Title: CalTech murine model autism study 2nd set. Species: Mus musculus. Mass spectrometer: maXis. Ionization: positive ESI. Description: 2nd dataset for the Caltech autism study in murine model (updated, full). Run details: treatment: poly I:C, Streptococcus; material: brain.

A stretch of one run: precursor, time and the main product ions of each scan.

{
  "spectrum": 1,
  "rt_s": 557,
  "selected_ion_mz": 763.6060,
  "peak_list": [[763.6041, 12], [760.5801, 11], [759.5768, 8], [185.0780, 9], [184.0751, 100]]
}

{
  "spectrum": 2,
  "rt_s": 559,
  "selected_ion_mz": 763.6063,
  "peak_list": [[763.6087, 12], [760.5826, 8], [759.5722, 5], [185.0782, 6], [184.0749, 100]]
}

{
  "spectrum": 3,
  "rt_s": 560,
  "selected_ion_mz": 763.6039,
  "peak_list": [[763.6011, 14], [760.5804, 8], [759.5726, 4], [185.0801, 8], [184.0751, 100]]
}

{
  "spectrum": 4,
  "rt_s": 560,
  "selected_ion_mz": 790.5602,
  "peak_list": [[790.5632, 6], [788.6180, 35], [606.5563, 8], [605.5486, 21], [185.0736, 4], [184.0748, 100]]
}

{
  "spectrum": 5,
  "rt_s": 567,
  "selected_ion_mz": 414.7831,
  "peak_list": [[413.2597, 10], [404.2701, 19], [403.2763, 100], [394.2751, 14], [295.1635, 11], [293.1268, 13], [213.0411, 11], [184.0738, 89], [166.0672, 11], [124.9984, 10]]
}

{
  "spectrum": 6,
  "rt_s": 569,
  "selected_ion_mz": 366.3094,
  "peak_list": [[358.3078, 6], [357.8056, 16], [357.3046, 55], [265.2772, 13], [264.2701, 63], [185.0779, 11], [184.0748, 100], [125.0032, 10]]
}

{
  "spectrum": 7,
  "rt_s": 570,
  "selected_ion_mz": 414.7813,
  "peak_list": [[412.4821, 24], [404.2711, 23], [403.7783, 35], [403.2744, 100], [401.7794, 23], [395.7792, 22], [394.2656, 25], [260.0044, 18], [184.0753, 59], [125.0006, 21]]
}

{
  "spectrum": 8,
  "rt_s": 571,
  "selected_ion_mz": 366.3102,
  "peak_list": [[357.8133, 10], [357.3057, 39], [267.2701, 6], [265.2759, 9], [264.2704, 60], [185.0768, 6], [184.0755, 100], [124.9998, 5]]
}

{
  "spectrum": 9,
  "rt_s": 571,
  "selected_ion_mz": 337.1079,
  "peak_list": [[337.1069, 100], [335.2229, 13], [318.2917, 7], [295.0795, 10], [289.2888, 10], [236.9129, 8], [229.1173, 13], [185.1953, 9], [183.1747, 12], [133.9781, 7]]
}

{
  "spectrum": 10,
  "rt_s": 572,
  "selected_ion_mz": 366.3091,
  "peak_list": [[357.8095, 14], [357.3061, 38], [284.3032, 4], [265.2727, 10], [264.2710, 58], [185.0753, 6], [184.0751, 100], [125.0016, 6]]
}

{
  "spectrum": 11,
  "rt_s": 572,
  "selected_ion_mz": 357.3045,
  "peak_list": [[357.3080, 16], [355.3772, 16], [355.2738, 20], [338.3481, 11], [265.2632, 12], [264.2698, 65], [224.1733, 10], [184.0754, 100], [124.9518, 8], [86.0984, 8]]
}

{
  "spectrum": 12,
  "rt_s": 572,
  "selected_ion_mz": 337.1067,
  "peak_list": [[337.1063, 100], [335.1860, 11], [335.1412, 9], [312.8914, 10], [226.9023, 10], [141.1683, 8], [103.1215, 13], [88.0758, 10], [83.0463, 13]]
}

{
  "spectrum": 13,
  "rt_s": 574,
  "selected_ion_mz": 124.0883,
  "peak_list": [[124.0884, 100], [84.9470, 6]]
}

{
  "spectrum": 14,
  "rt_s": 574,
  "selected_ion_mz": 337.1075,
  "peak_list": [[337.1086, 100], [335.3142, 13], [335.1285, 14], [298.2215, 13], [297.0178, 14], [292.8489, 11], [184.0758, 33], [171.8264, 10], [117.9585, 14], [88.0788, 16]]
}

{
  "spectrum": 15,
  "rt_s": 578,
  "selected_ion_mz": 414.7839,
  "peak_list": [[413.2786, 12], [407.2077, 9], [404.2702, 26], [403.7754, 24], [403.2762, 100], [399.2696, 12], [394.7801, 10], [385.2636, 15], [275.9953, 9], [184.0722, 29]]
}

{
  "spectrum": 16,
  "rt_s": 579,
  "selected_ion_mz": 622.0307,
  "peak_list": [[622.0315, 100], [620.3705, 10], [619.3728, 10], [540.0136, 10], [477.9843, 6], [331.9484, 5], [290.9323, 5], [289.9445, 9], [287.9483, 5], [245.9403, 12]]
}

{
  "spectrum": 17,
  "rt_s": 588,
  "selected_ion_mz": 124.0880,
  "peak_list": [[124.0885, 100], [96.0792, 5]]
}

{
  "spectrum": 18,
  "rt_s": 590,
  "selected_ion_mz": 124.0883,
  "peak_list": [[124.0884, 100], [115.9630, 3]]
}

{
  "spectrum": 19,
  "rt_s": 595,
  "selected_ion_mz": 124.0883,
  "peak_list": [[124.0881, 100], [124.0209, 4], [123.9665, 4], [123.0988, 12], [123.0562, 62]]
}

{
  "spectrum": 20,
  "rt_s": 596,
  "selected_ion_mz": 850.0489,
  "peak_list": [[850.0480, 38], [809.0004, 53], [808.0099, 100], [697.0298, 15], [675.9822, 23], [369.8852, 16], [305.9829, 67], [222.9602, 17], [184.0762, 59], [173.1431, 15]]
}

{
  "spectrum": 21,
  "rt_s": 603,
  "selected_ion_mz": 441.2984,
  "peak_list": [[441.2928, 100], [427.2147, 9], [421.2528, 8], [419.2441, 11], [357.1812, 14], [319.1639, 10], [219.0452, 11], [171.0100, 7], [157.0355, 7], [118.0737, 10]]
}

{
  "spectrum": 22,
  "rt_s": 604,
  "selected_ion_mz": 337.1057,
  "peak_list": [[337.1053, 100], [335.1512, 6], [333.8929, 6], [321.3156, 10], [311.8837, 8], [266.9379, 6], [230.8723, 9], [199.0387, 15], [191.1003, 10], [158.1299, 7]]
}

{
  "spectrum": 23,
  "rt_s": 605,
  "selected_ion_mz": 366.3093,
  "peak_list": [[357.8014, 8], [357.3036, 51], [323.1618, 5], [284.2840, 4], [265.2732, 8], [264.2731, 46], [204.0968, 5], [185.0771, 8], [184.0740, 100], [86.0960, 8]]
}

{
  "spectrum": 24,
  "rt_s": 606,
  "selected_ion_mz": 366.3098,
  "peak_list": [[357.8077, 8], [357.3016, 15], [315.7469, 6], [285.3070, 8], [264.2698, 66], [185.0803, 12], [184.0751, 100], [125.0010, 17], [123.1216, 7], [81.0712, 6]]
}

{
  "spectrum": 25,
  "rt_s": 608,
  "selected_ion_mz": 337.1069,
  "peak_list": [[337.1049, 100], [335.2123, 14], [334.6938, 8], [162.8815, 10], [83.0878, 12]]
}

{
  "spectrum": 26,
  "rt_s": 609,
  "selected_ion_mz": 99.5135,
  "peak_list": [[99.5133, 64], [97.0119, 78], [88.5016, 34], [88.0046, 100]]
}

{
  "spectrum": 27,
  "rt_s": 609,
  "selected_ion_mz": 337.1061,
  "peak_list": [[337.1040, 100], [335.2175, 22], [317.1370, 10], [303.3120, 13], [288.8789, 10], [218.8943, 10], [213.8681, 9], [197.1386, 9], [164.1584, 9], [135.1144, 9]]
}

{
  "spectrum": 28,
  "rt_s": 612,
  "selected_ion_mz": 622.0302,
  "peak_list": [[622.0297, 100], [620.3738, 7], [619.3719, 13], [619.3155, 4], [540.0120, 4], [393.9710, 6], [331.9605, 3], [310.9214, 3], [250.9194, 7], [233.1710, 4]]
}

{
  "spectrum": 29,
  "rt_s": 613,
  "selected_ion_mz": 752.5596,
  "peak_list": [[752.5528, 100], [750.5433, 79], [733.4896, 21], [707.5036, 25], [392.3011, 30], [362.2758, 35], [361.2742, 79], [184.0750, 77], [164.0094, 26], [87.0442, 41]]
}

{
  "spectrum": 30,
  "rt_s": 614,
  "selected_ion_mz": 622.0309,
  "peak_list": [[622.0286, 100], [620.3917, 5], [619.3660, 13], [558.0156, 4], [540.0133, 6], [477.9864, 5], [245.9404, 5], [243.9445, 9], [212.9184, 3], [87.0424, 4]]
}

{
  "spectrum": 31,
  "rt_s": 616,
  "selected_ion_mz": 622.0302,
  "peak_list": [[622.0317, 100], [620.3693, 9], [619.5748, 3], [619.3660, 15], [539.9996, 8], [477.9858, 6], [476.0040, 4], [393.9722, 4], [291.9415, 3], [245.9389, 4]]
}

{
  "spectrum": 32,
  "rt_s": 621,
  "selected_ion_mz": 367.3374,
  "peak_list": [[367.3400, 36], [365.1400, 17], [357.8102, 19], [357.3052, 62], [265.2737, 17], [264.2723, 86], [185.0680, 14], [184.0748, 100], [147.1172, 20], [123.1165, 19]]
}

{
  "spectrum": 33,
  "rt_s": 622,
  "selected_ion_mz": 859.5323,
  "peak_list": [[859.5207, 47], [856.5123, 36], [855.5756, 22], [673.5076, 19], [672.5067, 22], [671.5058, 63], [600.5072, 55], [599.5054, 100], [208.0026, 82], [184.0760, 54]]
}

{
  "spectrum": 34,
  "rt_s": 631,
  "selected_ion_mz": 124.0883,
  "peak_list": [[124.0883, 100], [107.0475, 6]]
}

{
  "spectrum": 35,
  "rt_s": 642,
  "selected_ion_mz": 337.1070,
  "peak_list": [[337.1051, 100], [335.2202, 15], [319.2503, 9], [317.2072, 12], [298.2764, 10], [296.8610, 8], [229.1239, 8], [218.8663, 7], [87.0446, 11], [83.0806, 7]]
}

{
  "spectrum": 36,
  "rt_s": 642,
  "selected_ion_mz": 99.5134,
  "peak_list": [[97.0087, 100], [88.0044, 44], [78.9978, 25]]
}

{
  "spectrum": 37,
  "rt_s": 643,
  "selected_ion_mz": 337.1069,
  "peak_list": [[337.1084, 100], [335.2319, 13], [335.2094, 16], [278.9175, 11], [258.0962, 8], [245.1174, 7], [196.1773, 7], [181.0497, 9], [167.1466, 10], [130.0513, 13]]
}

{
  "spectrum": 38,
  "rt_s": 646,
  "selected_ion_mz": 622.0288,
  "peak_list": [[622.0301, 100], [620.3726, 6], [619.4489, 5], [619.3701, 23], [619.2770, 4], [558.0174, 5], [413.9924, 7], [393.9678, 6], [246.9223, 5], [160.1112, 6]]
}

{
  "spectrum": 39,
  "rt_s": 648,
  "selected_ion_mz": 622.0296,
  "peak_list": [[622.0326, 100], [620.3878, 4], [619.3798, 17], [619.3020, 3], [577.7785, 4], [573.3637, 4], [558.0229, 4], [455.9992, 5], [393.9698, 4], [311.2179, 3]]
}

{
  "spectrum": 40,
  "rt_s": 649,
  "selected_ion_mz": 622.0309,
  "peak_list": [[622.0306, 100], [620.3729, 11], [619.3592, 10], [540.0059, 7], [477.9948, 10], [393.9606, 3], [364.9660, 4], [265.2544, 3], [215.1949, 3], [121.1073, 4]]
}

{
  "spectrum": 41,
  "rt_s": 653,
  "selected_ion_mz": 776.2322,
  "peak_list": [[445.1183, 40], [429.0867, 31], [371.1033, 100], [356.0750, 35], [355.0724, 92], [299.0643, 74], [285.0105, 36], [225.0451, 32], [223.0653, 32], [184.0745, 97]]
}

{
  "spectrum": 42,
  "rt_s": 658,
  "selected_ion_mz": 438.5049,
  "peak_list": [[438.5046, 100], [436.8089, 3], [404.7603, 3], [374.1945, 4], [369.1960, 3], [367.1997, 6], [349.1843, 6], [333.1832, 3], [291.6777, 3], [174.9916, 3]]
}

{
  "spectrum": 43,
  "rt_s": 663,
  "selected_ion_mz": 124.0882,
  "peak_list": [[124.0894, 100], [115.9626, 4], [83.0624, 5]]
}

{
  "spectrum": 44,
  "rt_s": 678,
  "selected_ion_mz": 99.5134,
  "peak_list": [[99.5135, 76], [97.0117, 83], [88.0059, 100]]
}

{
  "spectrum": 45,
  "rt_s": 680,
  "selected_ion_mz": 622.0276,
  "peak_list": [[622.0298, 100], [620.3727, 7], [619.3672, 15], [540.9979, 4], [540.0066, 8], [393.9686, 6], [309.9587, 4], [245.9348, 5], [243.9422, 3], [227.9922, 3]]
}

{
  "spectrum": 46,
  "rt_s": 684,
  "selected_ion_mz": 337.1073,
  "peak_list": [[335.2885, 67], [335.2119, 64], [331.9307, 61], [304.3061, 79], [279.0781, 88], [256.2473, 100], [237.1957, 73], [161.1366, 94], [125.1339, 61], [95.0806, 91]]
}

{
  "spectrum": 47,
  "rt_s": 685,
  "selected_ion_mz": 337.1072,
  "peak_list": [[337.1031, 100], [335.3360, 11], [335.2993, 11], [319.1306, 13], [277.1764, 10], [226.2222, 11], [189.1632, 10], [153.0559, 11], [135.1191, 8], [89.0374, 12]]
}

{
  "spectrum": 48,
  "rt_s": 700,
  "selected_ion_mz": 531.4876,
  "peak_list": [[531.4869, 100], [529.3721, 2], [505.9937, 2], [467.0037, 2], [389.3116, 2], [381.6990, 2], [363.1757, 2], [282.2830, 2], [249.8174, 2], [247.0121, 2]]
}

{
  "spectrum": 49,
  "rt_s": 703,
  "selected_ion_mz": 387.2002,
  "peak_list": [[387.2016, 100], [385.2815, 27], [385.2352, 19], [384.7086, 8], [341.1856, 11], [320.9868, 9], [178.1655, 8], [177.1653, 8], [150.8232, 9], [83.9750, 10]]
}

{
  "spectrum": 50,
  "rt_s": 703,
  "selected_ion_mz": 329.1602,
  "peak_list": [[329.1604, 100], [327.1635, 8], [262.9683, 14], [255.9115, 14], [244.8771, 10], [230.8894, 8], [223.1158, 7], [177.1270, 9], [125.0935, 10], [87.0448, 11]]
}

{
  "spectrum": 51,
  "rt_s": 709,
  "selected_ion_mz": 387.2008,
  "peak_list": [[387.1982, 100], [385.2547, 38], [384.7121, 11], [343.9555, 8], [343.0085, 10], [318.9878, 8], [299.1487, 8], [213.0005, 11], [191.0554, 8], [184.8898, 11]]
}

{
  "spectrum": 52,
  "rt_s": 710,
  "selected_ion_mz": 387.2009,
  "peak_list": [[387.2012, 100], [385.2914, 11], [385.2532, 49], [385.1186, 8], [371.2150, 7], [342.1990, 11], [341.1853, 12], [329.0929, 5], [252.2293, 9], [200.0673, 6]]
}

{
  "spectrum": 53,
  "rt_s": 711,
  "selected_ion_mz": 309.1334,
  "peak_list": [[309.1332, 100], [307.1758, 21], [307.1170, 12], [273.2510, 8], [261.1812, 8], [251.2032, 10], [181.0782, 9], [154.1257, 11], [139.9894, 8], [84.0783, 11]]
}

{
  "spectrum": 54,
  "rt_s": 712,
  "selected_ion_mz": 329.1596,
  "peak_list": [[329.1565, 100], [296.1631, 9], [283.1514, 10], [280.8890, 10], [263.8922, 13], [260.9441, 10], [253.9073, 21], [245.8844, 16], [230.8963, 10], [90.9744, 12]]
}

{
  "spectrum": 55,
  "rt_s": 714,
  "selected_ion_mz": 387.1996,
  "peak_list": [[387.2024, 100], [385.2918, 41], [385.2592, 55], [346.9940, 7], [341.2023, 5], [318.0789, 5], [298.9544, 12], [249.9274, 11], [221.0314, 7], [147.0578, 7]]
}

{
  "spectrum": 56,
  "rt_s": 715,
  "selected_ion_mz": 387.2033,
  "peak_list": [[385.3664, 8], [385.2610, 100], [341.1852, 15], [339.3481, 34], [314.2093, 9], [291.0125, 14], [149.0592, 8], [116.9624, 10], [95.0154, 9], [74.9406, 11]]
}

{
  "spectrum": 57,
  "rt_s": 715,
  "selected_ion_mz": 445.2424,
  "peak_list": [[445.2375, 100], [443.3387, 57], [443.2985, 19], [442.3145, 9], [402.0001, 8], [399.1866, 9], [248.9465, 10], [186.0218, 11], [174.9917, 7], [162.9155, 10]]
}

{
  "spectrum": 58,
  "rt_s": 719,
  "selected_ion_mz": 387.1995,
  "peak_list": [[387.1988, 100], [385.3079, 18], [385.2725, 36], [385.2095, 17], [343.2646, 7], [235.0863, 6], [227.0601, 5], [213.1147, 8], [114.0354, 7], [80.9503, 5]]
}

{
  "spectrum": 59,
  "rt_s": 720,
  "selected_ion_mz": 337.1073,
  "peak_list": [[337.1089, 100], [335.3055, 15], [335.2107, 17], [270.9800, 8], [266.0915, 7], [197.1929, 10], [188.1531, 12], [116.9715, 10], [97.1028, 10], [85.1030, 17]]
}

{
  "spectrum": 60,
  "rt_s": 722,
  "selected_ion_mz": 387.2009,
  "peak_list": [[387.1987, 100], [385.2546, 33], [385.1946, 7], [357.2330, 8], [342.1979, 10], [341.1848, 11], [308.0865, 5], [238.1183, 7], [135.0804, 6], [83.0860, 6]]
}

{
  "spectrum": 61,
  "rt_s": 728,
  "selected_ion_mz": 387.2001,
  "peak_list": [[387.2020, 100], [385.2596, 40], [368.3039, 8], [356.8319, 9], [341.2011, 9], [330.3362, 7], [275.2103, 11], [228.0158, 6], [218.9251, 7], [202.1392, 9]]
}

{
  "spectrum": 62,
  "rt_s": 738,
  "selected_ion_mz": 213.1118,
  "peak_list": [[213.1109, 100], [130.0875, 50]]
}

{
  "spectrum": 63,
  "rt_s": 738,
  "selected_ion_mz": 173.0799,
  "peak_list": [[173.0814, 100], [130.0608, 23]]
}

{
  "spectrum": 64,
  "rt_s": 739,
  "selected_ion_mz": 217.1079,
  "peak_list": [[217.1068, 100], [187.9855, 9], [185.0993, 9], [176.9447, 11], [169.9553, 8], [154.9349, 10], [150.9988, 9], [120.0453, 10], [104.9928, 11], [80.9481, 35]]
}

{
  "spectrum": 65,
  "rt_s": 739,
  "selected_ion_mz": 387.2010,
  "peak_list": [[387.1972, 100], [385.2899, 11], [385.2568, 23], [381.9589, 4], [343.1964, 5], [341.2015, 8], [336.8459, 4], [220.8694, 4], [134.0181, 4], [131.0562, 5]]
}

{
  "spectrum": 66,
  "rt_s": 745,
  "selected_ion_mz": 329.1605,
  "peak_list": [[329.1605, 100], [327.2492, 8], [286.9084, 10], [281.9083, 18], [263.8889, 9], [258.8958, 8], [245.8815, 26], [235.8996, 12], [220.8833, 9], [198.1066, 11]]
}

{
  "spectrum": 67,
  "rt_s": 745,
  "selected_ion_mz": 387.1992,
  "peak_list": [[387.2011, 100], [385.3019, 18], [385.2592, 44], [384.9718, 8], [341.1899, 15], [339.3501, 12], [307.6799, 7], [281.3071, 8], [220.9688, 7], [148.9767, 7]]
}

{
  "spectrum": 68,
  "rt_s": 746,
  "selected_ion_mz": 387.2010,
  "peak_list": [[387.1993, 100], [385.2490, 37], [384.9962, 10], [384.1844, 6], [348.1335, 8], [341.1956, 11], [314.0069, 5], [269.2636, 8], [149.0230, 6], [100.0775, 5]]
}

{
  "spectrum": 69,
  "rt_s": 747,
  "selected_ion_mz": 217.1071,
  "peak_list": [[217.1066, 100], [192.9645, 7], [176.9685, 7], [174.9562, 13], [169.9532, 15], [80.9466, 43]]
}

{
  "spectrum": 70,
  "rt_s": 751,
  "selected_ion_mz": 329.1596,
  "peak_list": [[329.1583, 100], [327.2554, 13], [310.3025, 16], [286.9098, 21], [286.3135, 50], [263.8967, 17], [252.9098, 14], [241.8741, 15], [234.9082, 20], [135.0014, 22]]
}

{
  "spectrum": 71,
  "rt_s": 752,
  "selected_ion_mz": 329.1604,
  "peak_list": [[329.1579, 100], [327.2498, 9], [327.2112, 10], [327.1462, 9], [310.3168, 9], [286.9244, 11], [241.8775, 8], [231.8534, 10], [194.8715, 8], [162.9157, 11]]
}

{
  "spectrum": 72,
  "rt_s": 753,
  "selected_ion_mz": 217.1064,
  "peak_list": [[217.1048, 100], [176.9552, 10], [172.1084, 11], [135.8926, 7], [134.9944, 8], [133.9339, 13], [90.9801, 13], [84.0452, 11], [80.9493, 9]]
}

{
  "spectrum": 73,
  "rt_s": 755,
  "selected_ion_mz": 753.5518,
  "peak_list": [[753.5501, 100], [750.5418, 4], [738.6272, 4], [697.4839, 6], [573.4863, 5], [497.3132, 10], [361.2732, 3], [264.2704, 7], [184.0747, 8], [146.9813, 9]]
}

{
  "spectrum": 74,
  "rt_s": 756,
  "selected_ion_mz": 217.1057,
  "peak_list": [[217.1059, 100], [192.9671, 6], [189.0251, 6], [175.1116, 9], [173.0902, 12], [151.9382, 4], [133.9293, 11], [82.9436, 7], [80.9482, 8]]
}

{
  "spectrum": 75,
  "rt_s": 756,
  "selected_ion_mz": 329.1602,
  "peak_list": [[329.1566, 100], [287.9218, 14], [283.9142, 13], [283.1481, 13], [280.9053, 11], [263.8953, 31], [261.1987, 11], [240.8844, 9], [222.8606, 10], [220.8696, 9]]
}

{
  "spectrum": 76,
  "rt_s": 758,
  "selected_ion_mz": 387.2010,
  "peak_list": [[387.2016, 100], [385.2553, 50], [385.1811, 8], [341.1998, 23], [339.3686, 9], [339.3451, 10], [338.3511, 8], [332.1968, 8], [317.2789, 8], [283.1530, 9]]
}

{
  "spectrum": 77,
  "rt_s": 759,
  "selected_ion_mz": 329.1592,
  "peak_list": [[329.1572, 100], [327.2148, 11], [327.1063, 11], [265.9075, 15], [235.8992, 13], [158.9611, 10], [135.9486, 10], [129.1136, 13], [126.8752, 11], [90.9791, 19]]
}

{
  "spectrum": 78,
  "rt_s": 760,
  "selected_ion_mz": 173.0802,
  "peak_list": [[173.0807, 100], [169.9525, 15], [90.9796, 9]]
}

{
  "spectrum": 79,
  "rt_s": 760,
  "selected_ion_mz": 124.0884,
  "peak_list": [[124.0888, 100], [121.9702, 1]]
}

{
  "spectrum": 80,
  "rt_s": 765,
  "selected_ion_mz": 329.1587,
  "peak_list": [[329.1602, 100], [327.2530, 16], [282.2845, 8], [281.8981, 8], [261.8850, 8], [253.9133, 9], [251.9073, 9], [142.9441, 9], [132.9889, 10], [90.9777, 11]]
}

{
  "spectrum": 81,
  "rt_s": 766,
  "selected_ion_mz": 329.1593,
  "peak_list": [[329.1566, 100], [327.0970, 12], [281.9018, 14], [263.8401, 9], [257.1462, 9], [233.9006, 9], [227.0719, 9], [222.8700, 11], [95.0173, 9], [90.9762, 12]]
}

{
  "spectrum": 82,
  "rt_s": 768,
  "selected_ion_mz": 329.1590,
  "peak_list": [[329.1564, 100], [327.2123, 10], [286.9016, 11], [283.1471, 24], [263.8961, 15], [245.8884, 11], [235.9048, 13], [216.9185, 9], [215.1045, 11], [149.0452, 10]]
}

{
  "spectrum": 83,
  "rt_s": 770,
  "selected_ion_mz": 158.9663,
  "peak_list": [[158.9654, 7], [118.0889, 9], [90.9781, 100], [90.9460, 7]]
}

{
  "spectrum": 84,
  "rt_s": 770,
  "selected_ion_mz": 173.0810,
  "peak_list": [[173.0798, 100], [169.9414, 9], [148.0549, 8], [128.0627, 9]]
}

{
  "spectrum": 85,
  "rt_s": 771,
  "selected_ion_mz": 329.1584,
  "peak_list": [[329.1589, 100], [286.9924, 22], [281.9091, 24], [280.9088, 14], [280.1146, 16], [263.8892, 18], [176.1543, 12], [162.0514, 12], [149.0509, 12], [135.0061, 13]]
}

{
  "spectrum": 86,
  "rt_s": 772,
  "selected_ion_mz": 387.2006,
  "peak_list": [[387.2005, 100], [385.2982, 8], [385.2598, 42], [385.2318, 15], [341.1908, 14], [339.3412, 7], [283.1514, 7], [283.1279, 6], [115.9609, 5], [80.9456, 17]]
}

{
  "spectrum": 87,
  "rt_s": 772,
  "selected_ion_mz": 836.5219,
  "peak_list": [[836.5179, 100], [834.6532, 28], [833.5872, 13], [832.5835, 13], [649.5272, 6], [552.2415, 6], [508.2722, 7], [465.2324, 7], [184.0744, 15], [167.9816, 18]]
}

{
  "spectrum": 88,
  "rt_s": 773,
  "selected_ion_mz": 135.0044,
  "peak_list": [[135.0036, 100], [119.0338, 29], [91.0604, 32], [75.0981, 21]]
}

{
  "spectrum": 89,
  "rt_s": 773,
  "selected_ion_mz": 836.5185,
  "peak_list": [[836.5205, 100], [834.6298, 15], [834.5737, 7], [833.5935, 6], [832.5874, 15], [651.5309, 6], [552.2543, 7], [487.2210, 13], [184.0743, 18], [167.9807, 9]]
}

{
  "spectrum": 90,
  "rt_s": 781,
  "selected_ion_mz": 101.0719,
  "peak_list": [[101.0716, 100]]
}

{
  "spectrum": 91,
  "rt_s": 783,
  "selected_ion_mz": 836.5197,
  "peak_list": [[836.5167, 100], [832.5752, 16], [373.2107, 8], [371.1071, 11], [359.0319, 8], [299.0658, 8], [184.0739, 29], [173.0819, 15], [172.0967, 24], [167.9807, 8]]
}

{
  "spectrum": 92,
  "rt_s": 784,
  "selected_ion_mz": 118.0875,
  "peak_list": [[118.0874, 100], [114.9551, 5]]
}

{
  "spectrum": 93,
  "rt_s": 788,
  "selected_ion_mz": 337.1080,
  "peak_list": [[337.1074, 100], [335.3109, 9], [335.2607, 8], [335.2200, 12], [310.1252, 7], [296.3415, 10], [280.8647, 8], [277.2220, 11], [251.0903, 8], [169.9882, 10]]
}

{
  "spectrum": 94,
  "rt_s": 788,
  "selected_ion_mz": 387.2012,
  "peak_list": [[387.2015, 100], [385.2939, 29], [385.2579, 39], [385.1385, 14], [384.7020, 8], [354.2920, 8], [341.1947, 21], [209.8759, 7], [187.1247, 8], [80.9491, 8]]
}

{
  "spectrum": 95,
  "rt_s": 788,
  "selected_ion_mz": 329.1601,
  "peak_list": [[329.1591, 100], [327.2204, 10], [283.1480, 8], [281.9119, 7], [280.9084, 8], [240.8716, 8], [218.9239, 10], [194.8675, 7], [187.2282, 8], [90.9750, 10]]
}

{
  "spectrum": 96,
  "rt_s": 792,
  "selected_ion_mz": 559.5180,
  "peak_list": [[559.5190, 100], [557.5021, 1], [557.3997, 1], [515.3209, 5], [256.1577, 1], [242.2841, 1], [206.0724, 1], [203.1293, 1], [145.0899, 1], [117.0956, 1]]
}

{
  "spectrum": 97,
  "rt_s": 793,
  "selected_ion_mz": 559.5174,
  "peak_list": [[559.5205, 100], [557.8686, 1], [557.4058, 2], [556.4532, 3], [556.2825, 2], [515.3503, 2], [501.4622, 1], [337.1851, 1], [336.2657, 1], [177.0968, 2]]
}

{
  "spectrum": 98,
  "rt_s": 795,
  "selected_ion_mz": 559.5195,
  "peak_list": [[559.5190, 100], [557.3897, 3], [556.3730, 2], [515.3226, 4], [469.3202, 2], [467.0893, 3], [436.9067, 2], [161.0570, 2], [117.9595, 2], [87.0425, 3]]
}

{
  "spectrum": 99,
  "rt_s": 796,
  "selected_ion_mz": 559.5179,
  "peak_list": [[559.5200, 100], [557.3772, 5], [540.5913, 3], [515.3137, 7], [513.3807, 2], [507.4796, 2], [469.3169, 2], [223.0697, 2], [137.0748, 3], [87.0457, 3]]
}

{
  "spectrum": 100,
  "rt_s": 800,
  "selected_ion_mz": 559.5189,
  "peak_list": [[559.5192, 100], [557.8331, 1], [557.5005, 1], [557.3771, 2], [556.3694, 3], [515.3300, 2], [166.8826, 1], [137.0550, 1], [119.9560, 1], [87.0461, 4]]
}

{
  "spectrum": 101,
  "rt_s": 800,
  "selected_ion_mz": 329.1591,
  "peak_list": [[329.1586, 100], [287.9124, 9], [283.1427, 10], [263.8979, 16], [239.8852, 11], [236.1443, 8], [220.8836, 12], [116.9732, 11], [90.9793, 18], [80.9498, 12]]
}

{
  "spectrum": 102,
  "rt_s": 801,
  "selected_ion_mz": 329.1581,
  "peak_list": [[329.1591, 100], [327.2234, 9], [294.2226, 9], [283.0541, 11], [281.9034, 22], [263.8782, 13], [253.9151, 11], [195.0072, 9], [158.9636, 24], [135.0085, 16]]
}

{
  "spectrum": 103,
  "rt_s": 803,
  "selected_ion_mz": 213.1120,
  "peak_list": [[213.1083, 90], [176.0455, 11], [139.0493, 13], [130.0889, 100], [84.0824, 14]]
}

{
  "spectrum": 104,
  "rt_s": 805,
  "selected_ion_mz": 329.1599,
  "peak_list": [[329.1620, 100], [327.1217, 11], [286.8992, 11], [283.1495, 15], [281.8997, 15], [207.1697, 9], [160.9190, 10], [135.0045, 9], [117.0647, 10], [90.9772, 21]]
}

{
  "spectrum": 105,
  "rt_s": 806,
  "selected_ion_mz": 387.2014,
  "peak_list": [[387.2000, 100], [385.4551, 8], [385.3259, 13], [385.2622, 51], [342.2053, 15], [341.1830, 11], [230.0536, 6], [218.0319, 9], [136.0625, 7], [80.9488, 6]]
}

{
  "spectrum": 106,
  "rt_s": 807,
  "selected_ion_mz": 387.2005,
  "peak_list": [[387.2018, 100], [385.2564, 40], [385.1801, 10], [298.9717, 4], [218.9236, 6], [216.9170, 5], [148.0339, 5], [119.9391, 6], [97.0992, 4], [95.0836, 5]]
}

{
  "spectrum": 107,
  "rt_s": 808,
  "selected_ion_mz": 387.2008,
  "peak_list": [[387.1995, 100], [385.2563, 35], [341.1917, 11], [329.1388, 6], [313.1704, 4], [247.1367, 5], [216.9199, 8], [162.9939, 4], [87.0441, 5], [80.9497, 4]]
}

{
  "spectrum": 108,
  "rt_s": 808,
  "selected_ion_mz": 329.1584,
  "peak_list": [[329.1546, 100], [286.9080, 9], [283.9126, 8], [263.8940, 14], [260.9553, 9], [253.9191, 9], [245.8806, 9], [170.0270, 8], [135.0010, 15], [99.0108, 7]]
}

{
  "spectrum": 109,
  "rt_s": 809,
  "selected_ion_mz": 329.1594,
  "peak_list": [[329.1619, 100], [327.1126, 16], [313.2607, 11], [283.1559, 16], [263.8888, 15], [212.9721, 12], [210.9179, 11], [159.0314, 12], [135.0043, 19], [90.9768, 28]]
}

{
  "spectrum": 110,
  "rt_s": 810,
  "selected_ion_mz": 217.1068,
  "peak_list": [[217.1054, 100], [191.0302, 9], [176.1350, 14], [174.9604, 8], [169.9971, 9], [153.9382, 13], [151.9429, 22], [82.9433, 8], [80.9476, 7]]
}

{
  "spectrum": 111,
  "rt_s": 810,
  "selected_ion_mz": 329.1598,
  "peak_list": [[329.1590, 100], [327.2143, 8], [286.9967, 7], [263.8932, 8], [260.9409, 8], [245.8833, 8], [216.9228, 7], [159.9756, 9], [135.0025, 10], [90.9776, 10]]
}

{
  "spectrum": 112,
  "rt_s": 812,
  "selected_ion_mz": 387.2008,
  "peak_list": [[387.1995, 100], [385.2650, 57], [385.1892, 7], [385.1449, 3], [341.1948, 7], [319.1886, 4], [276.9716, 3], [139.9691, 5], [133.0858, 5], [117.9603, 6]]
}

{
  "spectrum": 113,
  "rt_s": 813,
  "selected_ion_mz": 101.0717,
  "peak_list": [[101.0713, 100], [89.0016, 7]]
}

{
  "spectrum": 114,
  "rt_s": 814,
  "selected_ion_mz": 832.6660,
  "peak_list": [[832.6639, 100], [830.5615, 1], [829.5583, 6], [828.5539, 4], [769.4728, 1], [670.6212, 1], [649.5178, 1], [646.4870, 2], [184.0746, 2], [146.9848, 1]]
}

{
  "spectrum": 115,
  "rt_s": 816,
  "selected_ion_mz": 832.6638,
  "peak_list": [[832.6632, 100], [830.5632, 2], [829.5578, 5], [828.5566, 4], [770.4797, 1], [769.4796, 2], [645.4890, 2], [203.0538, 2], [184.0746, 3], [146.9847, 2]]
}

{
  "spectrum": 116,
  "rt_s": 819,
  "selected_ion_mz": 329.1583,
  "peak_list": [[329.1580, 100], [327.2609, 8], [327.1857, 4], [288.8538, 6], [281.8979, 6], [263.8972, 12], [256.8904, 5], [248.9037, 5], [235.9009, 12], [90.9676, 5]]
}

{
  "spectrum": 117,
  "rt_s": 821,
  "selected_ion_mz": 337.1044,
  "peak_list": [[337.1066, 100], [335.1813, 10], [335.1369, 11], [322.1871, 11], [295.0435, 12], [135.1165, 10], [135.0061, 32], [123.0410, 10], [115.9666, 10], [97.1034, 15]]
}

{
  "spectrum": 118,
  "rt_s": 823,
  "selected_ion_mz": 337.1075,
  "peak_list": [[337.1075, 100], [335.3184, 11], [335.2285, 16], [335.1129, 8], [294.9715, 8], [266.7823, 10], [226.9503, 8], [199.8140, 8], [157.1211, 12], [99.0781, 11]]
}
